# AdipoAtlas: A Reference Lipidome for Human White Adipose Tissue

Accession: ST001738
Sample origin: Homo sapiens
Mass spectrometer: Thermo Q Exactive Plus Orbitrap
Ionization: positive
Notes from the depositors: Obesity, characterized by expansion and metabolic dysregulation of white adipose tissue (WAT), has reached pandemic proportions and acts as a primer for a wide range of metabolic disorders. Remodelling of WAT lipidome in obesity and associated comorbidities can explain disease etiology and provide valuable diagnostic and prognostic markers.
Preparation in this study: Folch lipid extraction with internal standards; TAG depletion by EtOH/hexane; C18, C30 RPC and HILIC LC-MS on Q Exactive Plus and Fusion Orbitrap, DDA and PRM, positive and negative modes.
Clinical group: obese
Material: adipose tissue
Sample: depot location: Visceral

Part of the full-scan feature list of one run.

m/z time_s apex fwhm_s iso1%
447.383 737 1.4e6 10 30
339.334 737 9.9e5 8 -
214.095 738 1.1e6 57 -
149.023 738 1.9e6 46 -
214.085 738 9.1e5 7 -
102.092 739 3.1e6 4 10
158.154 739 7.4e5 32 -
158.964 739 6.6e5 50 -
159.011 740 1.5e6 21 8
214.084 740 1.1e6 22 -
141.000 740 3.8e6 7 -
118.065 740 2.2e6 84 -
103.956 741 1.5e6 8 -
146.980 742 4.6e6 10 -
177.055 742 1.7e6 31 -
339.339 742 1.1e6 5 -
423.347 743 5.3e6 9 -
377.300 743 7.0e5 17 -
214.095 743 1.2e6 13 -
217.089 743 8.8e5 47 -
312.326 745 4.2e6 10 22
424.350 745 1.5e6 9 16
141.000 746 4.0e6 12 -
102.092 746 2.6e6 6 -
159.011 746 1.2e6 20 -
214.084 746 1.2e6 6 -
103.956 747 1.5e6 19 -
565.404 748 1.8e6 10 40
492.402 748 1.1e6 10 29
470.420 748 9.3e5 11 32
105.954 748 6.9e5 6 -
283.206 748 5.6e5 9 14
226.951 749 2.6e6 44 -
445.367 749 2.0e6 9 30
100.076 749 6.1e6 4 -
214.084 750 1.1e6 9 -
485.360 751 1.7e6 18 31
125.986 752 1.0e6 10 -
214.095 752 1.0e6 10 12
424.334 752 6.8e5 13 -
464.407 753 7.9e5 10 36
442.425 753 1.1e6 10 -
214.084 754 1.1e6 5 -
220.934 755 1.1e6 17 -
100.076 756 6.0e6 3 -
146.980 756 4.8e6 40 -
223.096 757 8.6e5 32 -
493.350 758 6.3e5 9 31
587.386 758 5.7e5 20 45
102.092 759 3.7e6 12 -
981.606 759 9.3e5 7 57
488.395 759 8.9e5 9 28
976.650 759 1.8e6 8 69
125.986 759 1.1e6 65 -
997.580 759 9.1e5 8 67
165.091 759 6.7e5 12 12
105.954 760 6.7e5 44 -
141.000 760 3.6e6 11 -
214.084 760 1.1e6 7 -
463.378 761 1.1e6 14 -
114.092 761 1.4e6 30 -
101.080 762 5.5e5 8 -
223.096 763 7.9e5 13 -
160.023 763 5.7e5 31 -
149.023 763 1.5e6 5 -
214.085 763 1.1e6 9 -
214.095 763 1.0e6 6 -
160.023 765 5.7e5 4 -
159.011 766 1.3e6 5 -
149.023 767 1.7e6 4 -
398.342 767 6.9e5 10 34
103.956 767 1.5e6 13 -
214.095 767 1.2e6 12 10
184.073 768 6.3e5 4 -
100.076 770 5.9e6 2 9
159.011 770 1.3e6 5 -
214.084 770 1.2e6 15 -
409.329 770 7.9e5 10 -
149.023 771 1.5e6 3 -
214.094 771 6.9e5 6 -
184.073 772 1.3e6 4 9
685.468 772 6.3e5 9 46
737.481 773 1.3e6 11 37
141.000 774 3.8e6 15 -
223.096 774 7.6e5 5 -
844.517 775 6.5e5 9 57
806.562 775 5.2e6 8 46
226.951 777 1.6e6 3 -
214.095 777 1.0e6 11 10
159.011 778 1.4e6 8 -
149.023 779 1.7e6 9 -
223.096 779 8.7e5 3 -
103.956 779 1.3e6 3 -
366.373 779 1.3e6 11 -
419.352 780 2.0e6 11 28
429.373 780 1.1e6 9 29
186.044 780 6.0e5 39 -
103.956 781 1.3e6 6 -
149.023 782 1.6e6 8 -
114.092 784 1.3e6 12 -
159.030 784 6.8e5 7 -
100.076 785 6.2e6 3 -
214.095 786 8.8e5 11 -
141.000 786 3.6e6 2 -
214.084 787 1.0e6 8 -
146.980 788 4.8e6 6 -
405.303 788 7.1e5 10 -
141.000 789 4.0e6 2 -
159.011 789 1.3e6 7 -
103.956 789 1.5e6 6 -
223.096 789 8.6e5 6 -
473.360 790 2.7e6 16 32
489.334 790 7.1e5 14 -
214.085 791 1.1e6 11 -
223.096 791 8.5e5 12 -
159.030 791 7.4e5 5 -
141.000 792 3.8e6 6 -
159.011 793 1.3e6 3 -
114.092 793 1.2e6 7 -
352.357 795 6.5e5 11 -
149.023 796 1.7e6 8 -
164.013 797 9.7e5 66 -
141.000 798 4.2e6 4 -
214.084 798 1.3e6 9 -
159.030 798 8.7e5 20 -
165.091 799 7.6e5 5 15
626.499 799 2.3e6 9 35
682.465 799 2.2e6 11 40
177.055 799 1.7e6 60 -
146.980 800 4.5e6 2 -
149.023 800 1.8e6 4 -
431.379 800 1.9e6 11 11
103.956 800 1.5e6 5 -
492.441 800 6.5e5 10 -
214.084 801 1.3e6 5 -
159.011 802 1.3e6 13 -
103.956 803 1.2e6 6 -
463.378 804 1.3e6 17 -
485.339 804 1.2e6 21 -
480.405 804 6.3e5 17 32
114.092 805 1.3e6 23 -
431.352 805 8.6e5 11 32
165.091 805 7.0e5 4 -
146.980 807 4.7e6 8 -
214.084 807 1.2e6 8 -
164.013 807 9.3e5 11 -
103.956 808 1.4e6 2 -
141.000 809 3.7e6 4 -
214.094 811 8.5e5 5 14
214.095 812 1.1e6 29 11
220.934 813 1.2e6 20 -
141.000 813 3.9e6 6 -
447.383 814 4.2e6 21 -
223.096 814 8.7e5 8 -
100.076 814 5.9e6 4 -
670.467 815 8.1e5 9 45
159.011 815 1.4e6 8 -
489.441 816 1.5e6 10 36
511.423 816 7.0e5 9 -
448.386 817 1.2e6 21 -
696.483 817 5.5e5 8 54
149.023 817 1.7e6 20 -
141.000 818 3.6e6 2 -
424.897 818 5.4e5 106 -
103.956 819 1.4e6 12 -
105.954 819 7.2e5 35 -
146.980 819 4.8e6 25 -
441.301 819 6.9e5 10 24
419.319 820 1.6e6 10 -
214.084 821 1.1e6 7 -
164.920 821 9.3e5 83 -
288.922 822 1.9e6 124 -
149.023 822 1.6e6 3 -
100.076 822 6.0e6 10 -
214.095 822 1.2e6 16 11
114.092 823 1.2e6 7 -
125.986 823 9.8e5 2 -
220.934 824 1.2e6 59 -
159.030 825 8.7e5 7 9
103.956 826 1.4e6 7 -
125.986 826 9.4e5 4 -
223.096 826 8.6e5 8 -
599.428 827 9.0e5 11 41
103.956 830 1.4e6 6 -
214.084 830 1.3e6 11 -
356.909 831 6.5e5 110 -
223.096 831 9.1e5 16 -
479.371 831 9.0e5 11 -
159.011 832 1.4e6 5 -
381.315 832 8.3e5 12 28
570.443 832 5.4e5 12 -
158.964 834 8.5e5 113 -
177.055 836 1.9e6 42 -
141.000 837 4.0e6 8 -
103.956 837 1.4e6 11 -
217.089 837 9.3e5 79 -
236.071 837 6.7e5 31 -
146.980 837 4.6e6 6 -
125.986 838 1.1e6 21 -
159.011 839 1.5e6 6 -
